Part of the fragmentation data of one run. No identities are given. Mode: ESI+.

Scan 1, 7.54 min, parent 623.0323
strong (>30%): 477.9878 540.0031 558.0101 623.0308
medium (5-30%): 199.0059 217.0330 274.9151 290.9277 291.9342 331.9477 333.9443 351.9575 354.9519 393.9660 413.9789 415.9743 455.9896 457.9829 475.9509 475.9955 478.9881 541.0056

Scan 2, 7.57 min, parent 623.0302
strong (>30%): 475.9901 477.9937 540.0053 558.0197 623.0318
medium (5-30%): 184.0708 199.0211 217.0292 267.9405 269.9410 289.9381 291.9398 331.9518 351.9603 353.9490 393.9712 413.9751 415.9739 455.9892 457.9904 541.0101 585.3618

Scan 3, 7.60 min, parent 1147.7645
strong (>30%): 585.3749 586.3781
medium (5-30%): 199.0207 217.0312 587.3835

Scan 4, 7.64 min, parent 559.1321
strong (>30%): 559.1328
medium (5-30%): 97.1014 215.9789 225.0435 226.0382 245.1821 284.0788 299.0592 300.0618 492.2357 494.2916
weak (<5%): 169.0674 284.9925 515.3347

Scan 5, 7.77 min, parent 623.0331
strong (>30%): 477.9898 540.0054 558.0179 621.3753 623.0333
medium (5-30%): 184.0667 267.9459 269.9343 274.9276 287.9523 289.9439 331.9554 351.9618 393.9709 395.9711 413.9814 415.9706 435.9760 455.9737 475.9950 539.8810 541.0126

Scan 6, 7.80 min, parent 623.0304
strong (>30%): 393.9679 477.9903 540.0076 621.3790 623.0325
medium (5-30%): 184.0680 269.9431 289.9444 331.9558 349.9636 351.9585 353.9445 373.9569 395.9672 413.9812 415.9512 455.9825 457.9873 475.9902 476.9983 541.0122 558.0107

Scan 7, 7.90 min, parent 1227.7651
strong (>30%): 204.0837 520.5053 521.5056
medium (5-30%): 184.0738 186.0735 205.0854 226.9565 264.2690 265.2744 282.2856 366.1272 502.4736 502.5104 521.4420 522.5162 538.5054 682.5416 690.2532 697.5318 845.6293 1006.6415 1008.7031

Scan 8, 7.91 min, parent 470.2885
strong (>30%): 470.2878
weak (<5%): 175.1451 185.0474 189.1675 193.0565 200.0230 200.9546 395.2543 413.2619 422.2838

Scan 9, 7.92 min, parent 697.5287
strong (>30%): 514.4578 515.4589 638.4612
medium (5-30%): 146.9783 184.0679 264.2524 494.2862 514.3440 515.3997 516.4758 638.3326 639.4406 640.4605 697.5322
weak (<5%): 381.2594 384.2650

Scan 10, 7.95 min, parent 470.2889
strong (>30%): 470.2858
medium (5-30%): 395.2504 468.2782
weak (<5%): 109.1044 149.1358 169.1175 200.9493 237.1575 394.2738 436.2761 468.1778

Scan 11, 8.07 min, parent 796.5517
strong (>30%): 146.9811 184.0705 613.4760 614.4835 737.4754
medium (5-30%): 615.4839 738.4235 738.4805 796.5479
weak (<5%): 739.4249 739.4812

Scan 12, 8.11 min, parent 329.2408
strong (>30%): 327.2860
medium (5-30%): 98.9871 125.0021 135.0026 144.0729 152.0511 156.0752 232.2091 236.2413 312.3174 326.2758 327.2466

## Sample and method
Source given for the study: animalia
Instrument: maXis
Preparation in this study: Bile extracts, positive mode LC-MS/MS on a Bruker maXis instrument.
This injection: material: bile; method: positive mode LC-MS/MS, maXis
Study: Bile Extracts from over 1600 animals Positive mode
